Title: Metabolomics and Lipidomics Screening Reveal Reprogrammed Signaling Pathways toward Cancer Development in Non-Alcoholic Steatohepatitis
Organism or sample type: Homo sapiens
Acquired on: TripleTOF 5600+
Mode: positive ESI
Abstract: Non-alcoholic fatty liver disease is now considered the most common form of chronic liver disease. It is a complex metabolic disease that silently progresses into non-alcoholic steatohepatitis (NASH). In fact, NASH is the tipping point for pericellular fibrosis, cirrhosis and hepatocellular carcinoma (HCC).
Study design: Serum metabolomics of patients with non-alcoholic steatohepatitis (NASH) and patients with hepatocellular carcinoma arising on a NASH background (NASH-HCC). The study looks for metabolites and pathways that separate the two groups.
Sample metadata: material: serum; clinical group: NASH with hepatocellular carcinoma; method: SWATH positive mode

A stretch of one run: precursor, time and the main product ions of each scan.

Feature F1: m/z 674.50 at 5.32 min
| m/z | rel. int. |
|---|---|
| 644.790 | 100 |
| 583.737 | 47 |
| 428.832 | 29 |
| 666.774 | 20 |
| 455.820 | 14 |
| 645.787 | 12 |
| 341.015 | 11 |
| 429.094 | 11 |
| 661.823 | 9 |
| 301.932 | 6 |
| 456.838 | 6 |
| 355.073 | 4 |
| 430.068 | 4 |
| 656.255 | 4 |

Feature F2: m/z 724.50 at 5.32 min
| m/z | rel. int. |
|---|---|
| 695.984 | 100 |
| 704.699 | 88 |
| 722.350 | 68 |
| 716.605 | 68 |
| 708.413 | 67 |
| 707.966 | 67 |
| 716.344 | 59 |
| 709.668 | 59 |
| 307.044 | 53 |
| 644.771 | 52 |
| 716.100 | 42 |
| 702.994 | 42 |
| 660.745 | 32 |
| 261.062 | 31 |

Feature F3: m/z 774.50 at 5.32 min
| m/z | rel. int. |
|---|---|
| 758.259 | 100 |
| 281.050 | 95 |
| 761.204 | 76 |
| 225.021 | 70 |
| 355.077 | 58 |
| 760.229 | 57 |
| 759.233 | 47 |
| 112.894 | 44 |
| 429.094 | 43 |
| 685.084 | 36 |
| 657.243 | 35 |
| 758.196 | 33 |
| 341.018 | 32 |
| 221.083 | 31 |

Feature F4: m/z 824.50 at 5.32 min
| m/z | rel. int. |
|---|---|
| 821.890 | 100 |
| 803.876 | 69 |
| 804.888 | 22 |
| 822.897 | 21 |
| 602.913 | 8 |
| 652.967 | 6 |
| 639.764 | 4 |
| 656.790 | 4 |
| 730.843 | 4 |
| 805.867 | 4 |
| 591.954 | 4 |
| 374.995 | 3 |
| 820.288 | 3 |
| 779.885 | 3 |

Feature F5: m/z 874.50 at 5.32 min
| m/z | rel. int. |
|---|---|
| 859.841 | 100 |
| 860.863 | 62 |
| 821.881 | 51 |
| 843.870 | 24 |
| 704.917 | 23 |
| 837.691 | 19 |
| 666.760 | 17 |
| 850.735 | 16 |
| 870.263 | 13 |
| 862.266 | 13 |
| 862.457 | 13 |
| 860.285 | 13 |
| 854.873 | 13 |
| 855.371 | 13 |

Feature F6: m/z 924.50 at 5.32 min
| m/z | rel. int. |
|---|---|
| 859.857 | 100 |
| 921.989 | 68 |
| 900.773 | 59 |
| 915.470 | 53 |
| 909.260 | 52 |
| 901.455 | 52 |
| 843.889 | 51 |
| 906.269 | 46 |
| 261.061 | 41 |
| 908.261 | 35 |
| 901.112 | 35 |
| 907.295 | 35 |
| 860.857 | 34 |
| 682.775 | 30 |

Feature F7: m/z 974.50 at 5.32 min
| m/z | rel. int. |
|---|---|
| 955.133 | 100 |
| 968.467 | 71 |
| 821.905 | 66 |
| 968.144 | 57 |
| 968.809 | 55 |
| 954.797 | 55 |
| 954.456 | 54 |
| 969.476 | 39 |
| 955.805 | 39 |
| 859.863 | 39 |
| 307.047 | 34 |
| 969.788 | 28 |
| 970.094 | 27 |
| 963.731 | 27 |

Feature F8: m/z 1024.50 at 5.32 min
| m/z | rel. int. |
|---|---|
| 1021.887 | 100 |
| 1005.921 | 79 |
| 843.840 | 73 |
| 307.049 | 52 |
| 1022.503 | 50 |
| 859.805 | 46 |
| 1019.407 | 40 |
| 1014.669 | 40 |
| 1002.949 | 30 |
| 989.798 | 30 |
| 985.591 | 29 |
| 843.923 | 27 |
| 821.901 | 27 |
| 787.575 | 26 |

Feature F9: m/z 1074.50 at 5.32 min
| m/z | rel. int. |
|---|---|
| 307.052 | 100 |
| 1063.964 | 62 |
| 1057.791 | 62 |
| 1041.503 | 61 |
| 1040.541 | 46 |
| 1029.537 | 46 |
| 1018.600 | 45 |
| 533.855 | 44 |
| 859.842 | 42 |
| 308.048 | 42 |
| 261.059 | 39 |
| 1064.416 | 31 |
| 1059.592 | 31 |
| 1045.828 | 31 |

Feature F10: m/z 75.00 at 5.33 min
| m/z | rel. int. |
|---|---|
| 59.049 | 100 |
| 61.030 | 18 |
| 69.042 | 18 |
| 60.045 | 16 |
| 53.001 | 15 |
| 55.051 | 13 |
| 72.078 | 9 |
| 53.037 | 7 |
| 58.026 | 6 |
| 73.062 | 6 |
| 60.081 | 4 |
| 56.049 | 4 |
| 70.064 | 3 |
| 65.035 | 3 |

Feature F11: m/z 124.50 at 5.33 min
| m/z | rel. int. |
|---|---|
| 58.064 | 100 |
| 118.086 | 91 |
| 59.048 | 87 |
| 77.038 | 75 |
| 65.038 | 71 |
| 86.059 | 48 |
| 59.070 | 43 |
| 91.052 | 41 |
| 119.033 | 40 |
| 55.053 | 40 |
| 86.094 | 37 |
| 55.016 | 35 |
| 122.036 | 34 |
| 70.063 | 32 |

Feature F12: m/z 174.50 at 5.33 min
| m/z | rel. int. |
|---|---|
| 148.041 | 100 |
| 166.051 | 60 |
| 159.114 | 26 |
| 72.082 | 20 |
| 149.043 | 14 |
| 153.067 | 14 |
| 167.055 | 14 |
| 135.045 | 11 |
| 55.054 | 9 |
| 113.108 | 9 |
| 138.056 | 9 |
| 171.114 | 7 |
| 65.039 | 7 |
| 120.046 | 6 |

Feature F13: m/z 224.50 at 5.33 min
| m/z | rel. int. |
|---|---|
| 136.076 | 100 |
| 165.055 | 84 |
| 123.045 | 54 |
| 119.049 | 53 |
| 205.161 | 50 |
| 91.054 | 37 |
| 177.103 | 35 |
| 149.024 | 31 |
| 147.044 | 31 |
| 220.183 | 27 |
| 218.138 | 21 |
| 142.087 | 20 |
| 159.065 | 19 |
| 95.049 | 18 |

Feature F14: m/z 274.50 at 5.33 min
| m/z | rel. int. |
|---|---|
| 149.024 | 100 |
| 137.046 | 33 |
| 150.027 | 13 |
| 205.087 | 10 |
| 136.063 | 6 |
| 258.123 | 4 |
| 175.113 | 3 |
| 121.028 | 3 |
| 138.049 | 3 |
| 193.091 | 3 |
| 159.028 | 3 |
| 223.109 | 3 |
| 57.069 | 2 |
| 166.074 | 2 |

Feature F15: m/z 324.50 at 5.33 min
| m/z | rel. int. |
|---|---|
| 159.111 | 100 |
| 307.045 | 36 |
| 191.082 | 30 |
| 319.134 | 25 |
| 313.087 | 23 |
| 187.057 | 22 |
| 173.080 | 18 |
| 318.161 | 15 |
| 133.089 | 15 |
| 160.116 | 14 |
| 197.924 | 14 |
| 152.069 | 14 |
| 291.077 | 14 |
| 321.087 | 13 |

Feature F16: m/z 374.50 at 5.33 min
| m/z | rel. int. |
|---|---|
| 355.071 | 100 |
| 267.000 | 60 |
| 371.100 | 46 |
| 356.070 | 43 |
| 149.023 | 32 |
| 357.066 | 30 |
| 372.103 | 24 |
| 223.106 | 18 |
| 206.040 | 17 |
| 268.998 | 14 |
| 73.045 | 12 |
| 281.047 | 11 |
| 159.113 | 10 |
| 268.002 | 10 |

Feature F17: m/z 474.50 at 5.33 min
| m/z | rel. int. |
|---|---|
| 445.119 | 100 |
| 341.020 | 87 |
| 429.090 | 73 |
| 446.127 | 44 |
| 430.093 | 40 |
| 447.128 | 32 |
| 221.087 | 31 |
| 147.067 | 30 |
| 431.091 | 27 |
| 342.019 | 27 |
| 207.034 | 23 |
| 295.103 | 21 |
| 369.125 | 21 |
| 459.172 | 18 |

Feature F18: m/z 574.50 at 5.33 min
| m/z | rel. int. |
|---|---|
| 551.224 | 100 |
| 556.291 | 90 |
| 225.010 | 87 |
| 223.084 | 86 |
| 221.088 | 86 |
| 283.043 | 75 |
| 370.130 | 74 |
| 371.140 | 62 |
| 557.286 | 51 |
| 569.225 | 46 |
| 307.050 | 45 |
| 445.266 | 45 |
| 411.083 | 43 |
| 209.038 | 43 |

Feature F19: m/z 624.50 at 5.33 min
| m/z | rel. int. |
|---|---|
| 610.176 | 100 |
| 611.185 | 74 |
| 355.066 | 70 |
| 612.182 | 55 |
| 613.188 | 25 |
| 221.083 | 24 |
| 281.048 | 20 |
| 356.068 | 16 |
| 266.998 | 16 |
| 617.275 | 14 |
| 583.737 | 13 |
| 400.977 | 12 |
| 357.066 | 11 |
| 615.163 | 11 |

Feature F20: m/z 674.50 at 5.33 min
| m/z | rel. int. |
|---|---|
| 644.791 | 100 |
| 583.734 | 51 |
| 428.837 | 29 |
| 666.768 | 19 |
| 455.828 | 16 |
| 645.792 | 11 |
| 429.089 | 10 |
| 355.069 | 7 |
| 341.019 | 7 |
| 516.872 | 6 |
| 661.823 | 5 |
| 343.011 | 4 |
| 430.095 | 4 |
| 431.088 | 4 |

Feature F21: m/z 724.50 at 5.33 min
| m/z | rel. int. |
|---|---|
| 722.360 | 100 |
| 716.345 | 97 |
| 695.989 | 92 |
| 660.757 | 61 |
| 644.774 | 61 |
| 717.978 | 54 |
| 702.635 | 53 |
| 676.696 | 52 |
| 691.323 | 49 |
| 307.045 | 47 |
| 467.372 | 40 |
| 274.087 | 40 |
| 527.090 | 37 |
| 719.876 | 36 |

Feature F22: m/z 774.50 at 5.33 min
| m/z | rel. int. |
|---|---|
| 760.214 | 100 |
| 758.236 | 87 |
| 759.216 | 62 |
| 756.157 | 54 |
| 761.890 | 23 |
| 430.095 | 21 |
| 768.278 | 20 |
| 762.223 | 20 |
| 754.468 | 20 |
| 720.680 | 19 |
| 565.909 | 17 |
| 281.057 | 15 |
| 341.014 | 15 |
| 765.678 | 15 |

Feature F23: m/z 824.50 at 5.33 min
| m/z | rel. int. |
|---|---|
| 821.887 | 100 |
| 803.872 | 85 |
| 822.891 | 22 |
| 804.890 | 17 |
| 656.774 | 8 |
| 602.926 | 8 |
| 730.830 | 7 |
| 652.958 | 6 |
| 602.894 | 5 |
| 603.944 | 5 |
| 542.879 | 5 |
| 811.196 | 5 |
| 466.047 | 4 |
| 653.968 | 4 |

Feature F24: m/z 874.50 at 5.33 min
| m/z | rel. int. |
|---|---|
| 859.853 | 100 |
| 860.849 | 25 |
| 861.865 | 12 |
| 843.871 | 8 |
| 855.282 | 8 |
| 816.309 | 7 |
| 854.719 | 5 |
| 261.064 | 5 |
| 580.556 | 4 |
| 571.155 | 4 |
| 862.760 | 4 |
| 854.409 | 4 |
| 850.953 | 4 |
| 851.357 | 4 |

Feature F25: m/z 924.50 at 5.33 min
| m/z | rel. int. |
|---|---|
| 908.265 | 100 |
| 913.439 | 88 |
| 922.037 | 80 |
| 901.123 | 71 |
| 704.793 | 70 |
| 901.769 | 64 |
| 903.835 | 63 |
| 915.122 | 60 |
| 917.852 | 60 |
| 859.842 | 58 |
| 921.421 | 56 |
| 907.265 | 56 |
| 876.792 | 55 |
| 843.868 | 54 |

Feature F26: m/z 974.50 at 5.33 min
| m/z | rel. int. |
|---|---|
| 968.475 | 100 |
| 968.804 | 79 |
| 821.878 | 57 |
| 859.860 | 52 |
| 307.050 | 44 |
| 962.478 | 38 |
| 955.114 | 38 |
| 843.913 | 36 |
| 968.129 | 33 |
| 969.157 | 28 |
| 955.481 | 28 |
| 954.778 | 19 |
| 971.864 | 19 |
| 963.508 | 19 |

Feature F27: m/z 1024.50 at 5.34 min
| m/z | rel. int. |
|---|---|
| 843.870 | 100 |
| 859.826 | 98 |
| 307.042 | 68 |
| 1002.747 | 56 |
| 821.876 | 45 |
| 1012.718 | 31 |
| 1005.782 | 31 |
| 1006.059 | 25 |
| 1004.295 | 25 |
| 1003.105 | 25 |
| 1001.808 | 25 |
| 261.063 | 24 |
| 930.420 | 24 |
| 912.722 | 24 |

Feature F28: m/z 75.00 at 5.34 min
| m/z | rel. int. |
|---|---|
| 59.049 | 100 |
| 69.042 | 20 |
| 61.030 | 17 |
| 60.045 | 15 |
| 53.001 | 13 |
| 53.037 | 6 |
| 58.031 | 6 |
| 55.052 | 6 |
| 51.021 | 6 |
| 60.080 | 5 |
| 58.065 | 5 |
| 70.064 | 4 |
| 56.047 | 4 |
| 72.076 | 4 |

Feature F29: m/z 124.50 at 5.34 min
| m/z | rel. int. |
|---|---|
| 118.086 | 100 |
| 58.064 | 78 |
| 59.049 | 75 |
| 86.060 | 51 |
| 65.037 | 46 |
| 86.097 | 44 |
| 73.064 | 42 |
| 72.080 | 33 |
| 121.031 | 29 |
| 77.038 | 24 |
| 93.055 | 24 |
| 115.041 | 24 |
| 79.054 | 23 |
| 55.054 | 23 |

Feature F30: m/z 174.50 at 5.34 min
| m/z | rel. int. |
|---|---|
| 148.039 | 100 |
| 166.050 | 64 |
| 159.113 | 28 |
| 72.081 | 27 |
| 149.041 | 19 |
| 153.066 | 15 |
| 167.053 | 14 |
| 135.044 | 13 |
| 55.054 | 12 |
| 113.108 | 11 |
| 65.038 | 9 |
| 138.055 | 9 |
| 133.033 | 9 |
| 136.040 | 8 |

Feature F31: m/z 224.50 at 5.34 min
| m/z | rel. int. |
|---|---|
| 136.074 | 100 |
| 165.053 | 94 |
| 123.043 | 49 |
| 205.158 | 49 |
| 119.047 | 43 |
| 177.100 | 42 |
| 91.053 | 34 |
| 147.042 | 34 |
| 149.022 | 30 |
| 220.180 | 21 |
| 132.041 | 21 |
| 218.139 | 20 |
| 166.055 | 19 |
| 59.060 | 18 |

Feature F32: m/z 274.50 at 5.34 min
| m/z | rel. int. |
|---|---|
| 149.024 | 100 |
| 137.046 | 38 |
| 150.027 | 13 |
| 205.086 | 8 |
| 258.126 | 8 |
| 136.063 | 6 |
| 159.027 | 6 |
| 261.072 | 5 |
| 223.105 | 5 |
| 252.159 | 4 |
| 117.055 | 4 |
| 195.112 | 4 |
| 138.048 | 4 |
| 193.085 | 4 |

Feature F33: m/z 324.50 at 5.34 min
| m/z | rel. int. |
|---|---|
| 159.114 | 100 |
| 307.044 | 86 |
| 191.088 | 38 |
| 319.134 | 31 |
| 315.157 | 28 |
| 301.140 | 20 |
| 308.053 | 17 |
| 187.057 | 17 |
| 305.124 | 17 |
| 320.158 | 17 |
| 175.003 | 17 |
| 171.115 | 16 |
| 197.928 | 16 |
| 219.114 | 16 |

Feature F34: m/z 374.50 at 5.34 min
| m/z | rel. int. |
|---|---|
| 355.071 | 100 |
| 267.001 | 81 |
| 149.023 | 53 |
| 357.072 | 47 |
| 371.104 | 44 |
| 356.069 | 41 |
| 223.109 | 27 |
| 73.046 | 26 |
| 267.998 | 23 |
| 268.997 | 23 |
| 372.100 | 21 |
| 281.053 | 21 |
| 184.063 | 18 |
| 206.042 | 16 |

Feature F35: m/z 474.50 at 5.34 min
| m/z | rel. int. |
|---|---|
| 445.119 | 100 |
| 341.018 | 80 |
| 429.086 | 60 |
| 446.119 | 40 |
| 221.081 | 38 |
| 447.119 | 31 |
| 430.089 | 26 |
| 147.063 | 26 |
| 342.019 | 25 |
| 462.152 | 23 |
| 369.120 | 20 |
| 431.085 | 20 |
| 459.171 | 18 |
| 207.032 | 18 |

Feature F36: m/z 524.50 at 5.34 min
| m/z | rel. int. |
|---|---|
| 281.051 | 100 |
| 282.051 | 31 |
| 503.110 | 31 |
| 221.084 | 28 |
| 415.034 | 26 |
| 504.117 | 24 |
| 283.054 | 21 |
| 520.139 | 19 |
| 519.140 | 18 |
| 326.964 | 18 |
| 505.099 | 18 |
| 147.063 | 14 |
| 507.089 | 12 |
| 341.018 | 12 |

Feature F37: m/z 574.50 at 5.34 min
| m/z | rel. int. |
|---|---|
| 307.046 | 100 |
| 533.191 | 89 |
| 222.084 | 81 |
| 552.202 | 71 |
| 221.085 | 68 |
| 223.095 | 62 |
| 553.227 | 60 |
| 556.278 | 54 |
| 534.183 | 52 |
| 416.004 | 52 |
| 567.221 | 41 |
| 565.071 | 40 |
| 301.117 | 39 |
| 323.102 | 36 |

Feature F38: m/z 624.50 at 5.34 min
| m/z | rel. int. |
|---|---|
| 610.186 | 100 |
| 355.069 | 67 |
| 611.192 | 50 |
| 612.188 | 45 |
| 356.076 | 31 |
| 221.087 | 23 |
| 281.058 | 19 |
| 613.194 | 18 |
| 267.000 | 17 |
| 357.080 | 16 |
| 608.784 | 12 |
| 282.047 | 11 |
| 428.838 | 10 |
| 455.827 | 10 |

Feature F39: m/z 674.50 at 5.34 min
| m/z | rel. int. |
|---|---|
| 644.788 | 100 |
| 583.741 | 30 |
| 645.785 | 18 |
| 666.770 | 18 |
| 428.836 | 16 |
| 455.823 | 13 |
| 429.090 | 8 |
| 301.932 | 7 |
| 661.834 | 6 |
| 668.199 | 6 |
| 456.836 | 6 |
| 430.093 | 6 |
| 341.023 | 4 |
| 656.259 | 4 |

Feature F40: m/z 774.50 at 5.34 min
| m/z | rel. int. |
|---|---|
| 760.213 | 100 |
| 758.198 | 91 |
| 759.233 | 88 |
| 762.704 | 59 |
| 772.047 | 41 |
| 761.204 | 41 |
| 676.732 | 39 |
| 429.076 | 35 |
| 758.262 | 35 |
| 281.051 | 32 |
| 759.181 | 32 |
| 769.882 | 24 |
| 769.138 | 24 |
| 762.299 | 23 |

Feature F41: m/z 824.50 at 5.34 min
| m/z | rel. int. |
|---|---|
| 821.893 | 100 |
| 803.876 | 53 |
| 822.891 | 22 |
| 804.878 | 14 |
| 602.904 | 7 |
| 730.835 | 5 |
| 652.977 | 4 |
| 656.783 | 4 |
| 815.257 | 3 |
| 602.931 | 3 |
| 355.078 | 2 |
| 466.056 | 2 |
| 814.979 | 2 |
| 801.229 | 2 |

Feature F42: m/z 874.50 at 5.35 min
| m/z | rel. int. |
|---|---|
| 859.848 | 100 |
| 860.848 | 31 |
| 861.851 | 15 |
| 843.838 | 10 |
| 859.375 | 9 |
| 843.873 | 9 |
| 869.695 | 7 |
| 868.404 | 7 |
| 863.890 | 7 |
| 869.858 | 7 |
| 307.042 | 6 |
| 869.037 | 6 |
| 862.338 | 6 |
| 664.437 | 5 |

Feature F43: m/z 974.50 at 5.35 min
| m/z | rel. int. |
|---|---|
| 968.462 | 100 |
| 859.840 | 79 |
| 968.126 | 56 |
| 968.790 | 49 |
| 844.811 | 46 |
| 821.900 | 45 |
| 955.118 | 38 |
| 969.117 | 38 |
| 954.790 | 36 |
| 843.885 | 33 |
| 962.798 | 32 |
| 803.872 | 29 |
| 959.638 | 28 |
| 307.040 | 23 |

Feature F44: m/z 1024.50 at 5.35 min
| m/z | rel. int. |
|---|---|
| 843.865 | 100 |
| 859.860 | 85 |
| 1005.892 | 78 |
| 1006.958 | 69 |
| 1017.980 | 23 |
| 1006.101 | 23 |
| 861.841 | 21 |
| 844.902 | 21 |
| 1011.605 | 17 |
| 1009.136 | 17 |
| 1006.267 | 17 |
| 657.259 | 14 |
| 1010.981 | 11 |
| 1001.752 | 11 |

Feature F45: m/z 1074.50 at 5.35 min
| m/z | rel. int. |
|---|---|
| 307.048 | 100 |
| 1051.995 | 63 |
| 859.830 | 53 |
| 1069.379 | 48 |
| 860.821 | 47 |
| 1063.666 | 42 |
| 1056.413 | 42 |
| 1031.606 | 42 |
| 261.059 | 37 |
| 225.014 | 34 |
| 1054.754 | 32 |
| 1052.746 | 31 |
| 1013.052 | 31 |
| 848.316 | 28 |

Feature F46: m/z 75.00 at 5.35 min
| m/z | rel. int. |
|---|---|
| 59.050 | 100 |
| 69.044 | 14 |
| 53.003 | 13 |
| 61.031 | 12 |
| 55.056 | 9 |
| 60.051 | 7 |
| 65.038 | 7 |
| 51.021 | 7 |
| 58.065 | 5 |
| 53.039 | 5 |
| 72.046 | 5 |
| 58.032 | 4 |
| 57.035 | 4 |
| 60.083 | 3 |

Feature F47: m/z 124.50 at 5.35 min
| m/z | rel. int. |
|---|---|
| 118.087 | 100 |
| 58.066 | 91 |
| 59.049 | 75 |
| 86.096 | 47 |
| 91.054 | 46 |
| 65.039 | 43 |
| 55.055 | 40 |
| 72.081 | 38 |
| 73.066 | 37 |
| 86.062 | 36 |
| 70.065 | 34 |
| 77.040 | 32 |
| 59.071 | 29 |
| 121.031 | 29 |

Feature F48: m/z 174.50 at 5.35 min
| m/z | rel. int. |
|---|---|
| 148.038 | 100 |
| 166.050 | 61 |
| 159.113 | 24 |
| 72.081 | 18 |
| 149.040 | 15 |
| 167.053 | 13 |
| 153.066 | 12 |
| 135.044 | 11 |
| 113.108 | 8 |
| 120.043 | 8 |
| 55.054 | 8 |
| 171.113 | 8 |
| 138.054 | 8 |
| 65.038 | 7 |

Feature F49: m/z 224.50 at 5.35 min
| m/z | rel. int. |
|---|---|
| 136.074 | 100 |
| 165.053 | 72 |
| 123.042 | 56 |
| 119.048 | 46 |
| 205.158 | 40 |
| 149.022 | 36 |
| 177.101 | 32 |
| 91.053 | 30 |
| 147.042 | 29 |
| 142.083 | 18 |
| 132.040 | 18 |
| 95.048 | 17 |
| 166.050 | 17 |
| 218.135 | 17 |

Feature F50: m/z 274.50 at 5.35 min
| m/z | rel. int. |
|---|---|
| 149.022 | 100 |
| 137.044 | 26 |
| 150.024 | 13 |
| 205.084 | 6 |
| 258.126 | 5 |
| 252.156 | 5 |
| 161.097 | 5 |
| 223.106 | 4 |
| 166.069 | 4 |
| 136.064 | 4 |
| 152.059 | 3 |
| 159.024 | 3 |
| 270.282 | 3 |
| 261.078 | 3 |

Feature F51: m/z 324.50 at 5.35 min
| m/z | rel. int. |
|---|---|
| 159.114 | 100 |
| 307.050 | 49 |
| 319.134 | 42 |
| 191.084 | 37 |
| 173.080 | 24 |
| 301.136 | 24 |
| 321.112 | 22 |
| 184.060 | 21 |
| 321.199 | 21 |
| 320.166 | 19 |
| 187.059 | 19 |
| 313.070 | 18 |
| 152.065 | 18 |
| 162.062 | 18 |

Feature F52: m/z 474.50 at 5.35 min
| m/z | rel. int. |
|---|---|
| 341.017 | 100 |
| 445.119 | 91 |
| 429.082 | 67 |
| 446.121 | 49 |
| 342.015 | 38 |
| 221.083 | 32 |
| 447.118 | 28 |
| 343.014 | 27 |
| 147.063 | 27 |
| 462.148 | 26 |
| 369.124 | 23 |
| 295.101 | 22 |
| 207.032 | 22 |
| 430.088 | 20 |

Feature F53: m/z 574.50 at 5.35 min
| m/z | rel. int. |
|---|---|
| 554.312 | 100 |
| 556.275 | 81 |
| 307.046 | 66 |
| 223.079 | 64 |
| 551.278 | 61 |
| 355.066 | 55 |
| 564.218 | 51 |
| 381.163 | 48 |
| 568.312 | 47 |
| 563.224 | 47 |
| 552.207 | 46 |
| 460.650 | 46 |
| 207.026 | 42 |
| 221.084 | 42 |

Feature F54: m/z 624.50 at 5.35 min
| m/z | rel. int. |
|---|---|
| 610.183 | 100 |
| 355.067 | 62 |
| 611.184 | 55 |
| 612.187 | 40 |
| 356.066 | 34 |
| 613.185 | 31 |
| 221.086 | 30 |
| 614.189 | 26 |
| 267.000 | 18 |
| 357.065 | 15 |
| 281.055 | 14 |
| 428.836 | 13 |
| 295.113 | 10 |
| 415.054 | 10 |

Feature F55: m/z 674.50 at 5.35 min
| m/z | rel. int. |
|---|---|
| 644.790 | 100 |
| 583.733 | 36 |
| 666.766 | 25 |
| 428.835 | 24 |
| 455.826 | 16 |
| 645.786 | 15 |
| 429.081 | 15 |
| 430.093 | 13 |
| 661.818 | 13 |
| 429.840 | 8 |
| 356.067 | 6 |
| 657.249 | 6 |
| 656.271 | 6 |
| 341.018 | 6 |

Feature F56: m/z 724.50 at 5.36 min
| m/z | rel. int. |
|---|---|
| 717.964 | 100 |
| 696.021 | 92 |
| 676.711 | 90 |
| 644.764 | 88 |
| 563.913 | 72 |
| 722.637 | 70 |
| 688.757 | 68 |
| 583.740 | 63 |
| 705.258 | 52 |
| 695.976 | 52 |
| 274.099 | 50 |
| 704.701 | 46 |
| 704.476 | 46 |
| 530.763 | 45 |

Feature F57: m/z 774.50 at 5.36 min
| m/z | rel. int. |
|---|---|
| 758.231 | 100 |
| 759.208 | 72 |
| 503.102 | 64 |
| 760.203 | 47 |
| 754.792 | 31 |
| 281.041 | 26 |
| 429.086 | 26 |
| 229.026 | 26 |
| 769.670 | 25 |
| 750.762 | 25 |
| 371.101 | 22 |
| 355.053 | 21 |
| 760.252 | 16 |
| 415.034 | 14 |

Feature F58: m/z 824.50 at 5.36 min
| m/z | rel. int. |
|---|---|
| 821.891 | 100 |
| 803.877 | 73 |
| 822.885 | 29 |
| 804.881 | 18 |
| 602.905 | 13 |
| 652.973 | 6 |
| 805.875 | 5 |
| 656.795 | 5 |
| 730.821 | 4 |
| 779.891 | 4 |
| 560.906 | 3 |
| 466.050 | 2 |
| 542.894 | 2 |
| 819.246 | 2 |

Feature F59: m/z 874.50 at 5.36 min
| m/z | rel. int. |
|---|---|
| 859.846 | 100 |
| 860.840 | 19 |
| 861.854 | 10 |
| 821.901 | 9 |
| 843.859 | 7 |
| 862.359 | 5 |
| 704.716 | 4 |
| 859.450 | 4 |
| 869.250 | 4 |
| 843.930 | 4 |
| 848.477 | 3 |
| 803.900 | 3 |
| 625.682 | 2 |
| 870.490 | 2 |

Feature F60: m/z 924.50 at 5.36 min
| m/z | rel. int. |
|---|---|
| 843.876 | 100 |
| 859.857 | 79 |
| 922.011 | 72 |
| 901.821 | 54 |
| 860.832 | 33 |
| 859.807 | 29 |
| 917.807 | 27 |
| 861.858 | 26 |
| 921.787 | 15 |
| 112.895 | 15 |
| 907.726 | 15 |
| 904.844 | 15 |
| 844.852 | 15 |
| 307.037 | 13 |

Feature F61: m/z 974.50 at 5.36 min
| m/z | rel. int. |
|---|---|
| 859.832 | 100 |
| 843.856 | 66 |
| 955.784 | 62 |
| 821.868 | 57 |
| 955.123 | 46 |
| 956.775 | 44 |
| 823.885 | 34 |
| 963.816 | 29 |
| 968.788 | 28 |
| 970.197 | 26 |
| 968.480 | 24 |
| 822.886 | 24 |
| 954.810 | 20 |
| 860.873 | 19 |

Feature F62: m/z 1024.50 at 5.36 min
| m/z | rel. int. |
|---|---|
| 859.841 | 100 |
| 843.860 | 82 |
| 844.880 | 37 |
| 1008.226 | 28 |
| 1004.821 | 28 |
| 1001.953 | 24 |
| 1018.787 | 24 |
| 1013.578 | 20 |
| 1004.943 | 16 |
| 994.132 | 16 |
| 993.411 | 16 |
| 961.787 | 16 |
| 901.804 | 15 |
| 861.862 | 15 |

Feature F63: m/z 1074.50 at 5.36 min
| m/z | rel. int. |
|---|---|
| 859.842 | 100 |
| 860.848 | 27 |
| 1061.801 | 22 |
| 861.869 | 17 |
| 307.049 | 15 |
| 1052.522 | 14 |
| 1046.958 | 13 |
| 1039.295 | 13 |
| 1006.388 | 13 |
| 988.565 | 13 |
| 917.761 | 13 |
| 901.847 | 12 |
| 1056.902 | 10 |
| 1057.471 | 10 |

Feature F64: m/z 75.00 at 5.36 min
| m/z | rel. int. |
|---|---|
| 59.050 | 100 |
| 69.044 | 26 |
| 53.003 | 25 |
| 60.047 | 15 |
| 55.054 | 13 |
| 56.051 | 11 |
| 57.058 | 9 |
| 61.039 | 7 |
| 58.031 | 7 |
| 70.066 | 5 |
| 53.038 | 4 |
| 52.025 | 4 |
| 65.038 | 3 |
| 51.023 | 3 |

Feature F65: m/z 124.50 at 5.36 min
| m/z | rel. int. |
|---|---|
| 118.086 | 100 |
| 59.049 | 80 |
| 58.066 | 58 |
| 65.039 | 50 |
| 86.097 | 43 |
| 121.033 | 40 |
| 55.055 | 34 |
| 70.065 | 34 |
| 79.054 | 33 |
| 73.066 | 32 |
| 91.055 | 31 |
| 89.060 | 31 |
| 115.040 | 30 |
| 86.062 | 28 |

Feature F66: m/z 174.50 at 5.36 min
| m/z | rel. int. |
|---|---|
| 148.038 | 100 |
| 166.048 | 65 |
| 159.111 | 23 |
| 149.040 | 22 |
| 72.080 | 21 |
| 167.051 | 16 |
| 153.065 | 13 |
| 135.043 | 12 |
| 138.053 | 9 |
| 55.054 | 9 |
| 65.037 | 8 |
| 113.106 | 8 |
| 171.113 | 8 |
| 120.043 | 7 |

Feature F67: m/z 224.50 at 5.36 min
| m/z | rel. int. |
|---|---|
| 136.074 | 100 |
| 165.053 | 78 |
| 123.043 | 62 |
| 205.157 | 59 |
| 119.047 | 54 |
| 91.053 | 44 |
| 149.021 | 33 |
| 177.102 | 31 |
| 147.043 | 27 |
| 59.060 | 20 |
| 142.085 | 18 |
| 166.053 | 18 |
| 220.180 | 18 |
| 222.108 | 17 |

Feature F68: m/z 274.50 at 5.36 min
| m/z | rel. int. |
|---|---|
| 149.024 | 100 |
| 137.045 | 35 |
| 150.027 | 16 |
| 205.087 | 9 |
| 261.084 | 8 |
| 166.071 | 7 |
| 159.028 | 6 |
| 136.066 | 6 |
| 223.110 | 6 |
| 121.029 | 5 |
| 258.124 | 5 |
| 125.003 | 4 |
| 252.159 | 4 |
| 57.069 | 4 |

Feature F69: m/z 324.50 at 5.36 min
| m/z | rel. int. |
|---|---|
| 159.115 | 100 |
| 319.140 | 57 |
| 307.044 | 48 |
| 321.127 | 45 |
| 191.085 | 34 |
| 184.061 | 30 |
| 187.061 | 26 |
| 311.175 | 25 |
| 162.055 | 23 |
| 310.175 | 22 |
| 308.085 | 21 |
| 207.031 | 21 |
| 320.159 | 20 |
| 317.134 | 20 |

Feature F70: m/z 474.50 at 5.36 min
| m/z | rel. int. |
|---|---|
| 341.015 | 100 |
| 445.117 | 88 |
| 429.085 | 58 |
| 342.019 | 36 |
| 446.123 | 35 |
| 221.082 | 33 |
| 343.016 | 24 |
| 430.088 | 24 |
| 447.117 | 24 |
| 295.100 | 23 |
| 369.121 | 22 |
| 462.148 | 22 |
| 147.063 | 22 |
| 207.033 | 21 |

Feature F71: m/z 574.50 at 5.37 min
| m/z | rel. int. |
|---|---|
| 551.234 | 100 |
| 553.226 | 100 |
| 556.300 | 59 |
| 323.125 | 49 |
| 563.221 | 48 |
| 283.125 | 42 |
| 307.049 | 42 |
| 221.088 | 39 |
| 369.121 | 38 |
| 281.060 | 34 |
| 305.083 | 33 |
| 572.187 | 30 |
| 557.306 | 29 |
| 554.267 | 29 |

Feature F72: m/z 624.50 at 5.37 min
| m/z | rel. int. |
|---|---|
| 610.185 | 100 |
| 355.073 | 68 |
| 611.186 | 62 |
| 612.187 | 39 |
| 613.191 | 26 |
| 221.087 | 23 |
| 356.070 | 21 |
| 357.067 | 15 |
| 612.254 | 12 |
| 583.730 | 11 |
| 281.050 | 10 |
| 621.634 | 8 |
| 619.312 | 8 |
| 615.132 | 8 |

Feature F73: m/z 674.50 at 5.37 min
| m/z | rel. int. |
|---|---|
| 644.790 | 100 |
| 583.740 | 44 |
| 428.830 | 24 |
| 645.787 | 23 |
| 661.813 | 20 |
| 666.769 | 19 |
| 455.816 | 19 |
| 429.089 | 10 |
| 431.086 | 10 |
| 355.071 | 9 |
| 341.012 | 9 |
| 301.929 | 8 |
| 456.821 | 8 |
| 272.928 | 7 |

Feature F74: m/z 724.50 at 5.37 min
| m/z | rel. int. |
|---|---|
| 722.328 | 100 |
| 695.991 | 98 |
| 660.738 | 87 |
| 704.304 | 80 |
| 654.948 | 78 |
| 717.989 | 68 |
| 704.712 | 54 |
| 644.779 | 51 |
| 716.356 | 45 |
| 112.895 | 43 |
| 697.044 | 36 |
| 618.075 | 33 |
| 612.499 | 33 |
| 551.487 | 32 |

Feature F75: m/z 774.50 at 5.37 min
| m/z | rel. int. |
|---|---|
| 760.222 | 100 |
| 758.232 | 77 |
| 759.224 | 75 |
| 761.205 | 62 |
| 765.351 | 45 |
| 758.864 | 37 |
| 660.729 | 33 |
| 532.823 | 29 |
| 429.105 | 26 |
| 112.897 | 21 |
| 229.060 | 21 |
| 503.104 | 20 |
| 766.626 | 20 |
| 765.453 | 20 |

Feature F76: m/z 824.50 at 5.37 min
| m/z | rel. int. |
|---|---|
| 821.892 | 100 |
| 803.880 | 72 |
| 822.899 | 22 |
| 804.885 | 20 |
| 602.916 | 16 |
| 652.979 | 10 |
| 730.835 | 8 |
| 779.889 | 4 |
| 591.957 | 3 |
| 805.869 | 3 |
| 528.881 | 3 |
| 526.083 | 3 |
| 542.903 | 3 |
| 560.908 | 3 |

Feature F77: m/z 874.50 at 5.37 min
| m/z | rel. int. |
|---|---|
| 859.849 | 100 |
| 860.844 | 15 |
| 861.845 | 14 |
| 850.510 | 4 |
| 843.887 | 4 |
| 864.339 | 4 |
| 856.708 | 3 |
| 860.908 | 3 |
| 859.754 | 3 |
| 821.874 | 3 |
| 822.877 | 3 |
| 803.886 | 2 |

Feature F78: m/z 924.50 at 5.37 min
| m/z | rel. int. |
|---|---|
| 859.844 | 100 |
| 843.877 | 45 |
| 922.012 | 39 |
| 901.837 | 35 |
| 917.810 | 32 |
| 902.111 | 27 |
| 860.843 | 25 |
| 918.812 | 21 |
| 844.890 | 16 |
| 901.109 | 15 |
| 902.785 | 15 |
| 843.912 | 14 |
| 919.746 | 12 |
| 715.960 | 11 |

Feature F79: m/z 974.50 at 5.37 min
| m/z | rel. int. |
|---|---|
| 859.839 | 100 |
| 843.882 | 60 |
| 803.873 | 31 |
| 954.431 | 26 |
| 969.125 | 24 |
| 968.812 | 24 |
| 860.847 | 24 |
| 821.880 | 22 |
| 968.451 | 22 |
| 962.776 | 19 |
| 961.779 | 15 |
| 955.706 | 15 |
| 955.146 | 14 |
| 968.122 | 12 |

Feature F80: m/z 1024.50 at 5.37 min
| m/z | rel. int. |
|---|---|
| 843.891 | 100 |
| 859.849 | 99 |
| 1017.742 | 41 |
| 1005.981 | 36 |
| 1004.924 | 36 |
| 983.824 | 36 |
| 919.752 | 35 |
| 901.834 | 30 |
| 1001.998 | 27 |
| 223.114 | 25 |
| 1015.468 | 23 |
| 1011.592 | 23 |
| 1002.160 | 20 |
| 843.831 | 19 |

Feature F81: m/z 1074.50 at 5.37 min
| m/z | rel. int. |
|---|---|
| 859.860 | 100 |
| 1065.007 | 20 |
| 1052.444 | 20 |
| 861.854 | 18 |
| 860.865 | 18 |
| 1067.493 | 17 |
| 1068.102 | 17 |
| 1061.457 | 17 |
| 917.796 | 12 |
| 843.879 | 12 |
| 307.036 | 12 |
| 261.062 | 12 |
| 1072.551 | 10 |
| 1054.351 | 10 |

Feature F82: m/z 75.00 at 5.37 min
| m/z | rel. int. |
|---|---|
| 59.050 | 100 |
| 69.044 | 21 |
| 53.002 | 15 |
| 61.031 | 11 |
| 68.053 | 9 |
| 55.053 | 9 |
| 53.039 | 6 |
| 60.080 | 6 |
| 58.036 | 6 |
| 51.023 | 6 |
| 72.080 | 5 |
| 65.039 | 5 |
| 56.049 | 5 |
| 70.066 | 5 |

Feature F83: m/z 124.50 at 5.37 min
| m/z | rel. int. |
|---|---|
| 118.085 | 100 |
| 58.064 | 60 |
| 59.049 | 51 |
| 65.037 | 34 |
| 73.064 | 31 |
| 86.095 | 28 |
| 70.065 | 23 |
| 55.054 | 23 |
| 115.038 | 22 |
| 59.071 | 21 |
| 107.081 | 21 |
| 121.033 | 20 |
| 86.060 | 19 |
| 72.080 | 18 |

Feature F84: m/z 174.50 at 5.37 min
| m/z | rel. int. |
|---|---|
| 148.038 | 100 |
| 166.049 | 66 |
| 159.112 | 24 |
| 72.080 | 15 |
| 149.041 | 13 |
| 167.052 | 13 |
| 153.065 | 12 |
| 135.043 | 12 |
| 138.055 | 9 |
| 55.053 | 8 |
| 113.106 | 7 |
| 120.044 | 7 |
| 171.112 | 7 |
| 65.038 | 7 |

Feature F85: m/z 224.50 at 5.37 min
| m/z | rel. int. |
|---|---|
| 136.077 | 100 |
| 165.057 | 75 |
| 123.046 | 64 |
| 119.050 | 60 |
| 205.160 | 50 |
| 149.025 | 45 |
| 177.103 | 35 |
| 91.055 | 34 |
| 147.045 | 32 |
| 132.043 | 26 |
| 203.062 | 24 |
| 220.184 | 24 |
| 59.061 | 20 |
| 166.055 | 20 |

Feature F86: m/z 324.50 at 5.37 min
| m/z | rel. int. |
|---|---|
| 159.113 | 100 |
| 307.047 | 98 |
| 319.135 | 86 |
| 321.134 | 52 |
| 305.129 | 46 |
| 320.142 | 36 |
| 191.088 | 28 |
| 181.096 | 28 |
| 267.167 | 27 |
| 321.065 | 26 |
| 206.047 | 25 |
| 197.930 | 25 |
| 187.061 | 25 |
| 173.079 | 25 |

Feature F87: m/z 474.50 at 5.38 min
| m/z | rel. int. |
|---|---|
| 445.120 | 100 |
| 341.019 | 74 |
| 429.085 | 71 |
| 446.119 | 44 |
| 447.116 | 39 |
| 221.082 | 34 |
| 430.087 | 29 |
| 342.015 | 24 |
| 281.050 | 23 |
| 147.064 | 23 |
| 462.151 | 23 |
| 370.120 | 22 |
| 431.085 | 22 |
| 207.032 | 20 |

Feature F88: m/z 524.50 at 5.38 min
| m/z | rel. int. |
|---|---|
| 281.053 | 100 |
| 503.119 | 31 |
| 282.053 | 30 |
| 415.042 | 24 |
| 505.103 | 21 |
| 283.053 | 21 |
| 147.066 | 20 |
| 519.137 | 19 |
| 221.086 | 17 |
| 326.971 | 16 |
| 299.065 | 16 |
| 520.150 | 11 |
| 245.092 | 11 |
| 504.107 | 11 |

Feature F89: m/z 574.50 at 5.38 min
| m/z | rel. int. |
|---|---|
| 552.206 | 100 |
| 551.477 | 95 |
| 536.186 | 71 |
| 307.040 | 61 |
| 221.086 | 48 |
| 563.215 | 48 |
| 556.280 | 48 |
| 551.262 | 47 |
| 550.274 | 47 |
| 543.234 | 47 |
| 329.031 | 44 |
| 284.098 | 41 |
| 371.118 | 39 |
| 557.280 | 39 |

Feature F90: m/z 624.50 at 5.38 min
| m/z | rel. int. |
|---|---|
| 610.180 | 100 |
| 355.068 | 94 |
| 611.177 | 67 |
| 612.172 | 57 |
| 356.070 | 34 |
| 221.085 | 30 |
| 400.988 | 20 |
| 357.067 | 19 |
| 281.050 | 19 |
| 613.243 | 18 |
| 613.179 | 18 |
| 401.989 | 14 |
| 295.108 | 14 |
| 428.838 | 14 |

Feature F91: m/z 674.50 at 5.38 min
| m/z | rel. int. |
|---|---|
| 644.791 | 100 |
| 583.737 | 33 |
| 428.837 | 23 |
| 666.774 | 23 |
| 645.795 | 18 |
| 455.831 | 17 |
| 661.807 | 15 |
| 456.841 | 10 |
| 430.093 | 10 |
| 429.093 | 9 |
| 667.301 | 8 |
| 301.937 | 7 |
| 341.024 | 7 |
| 527.084 | 6 |
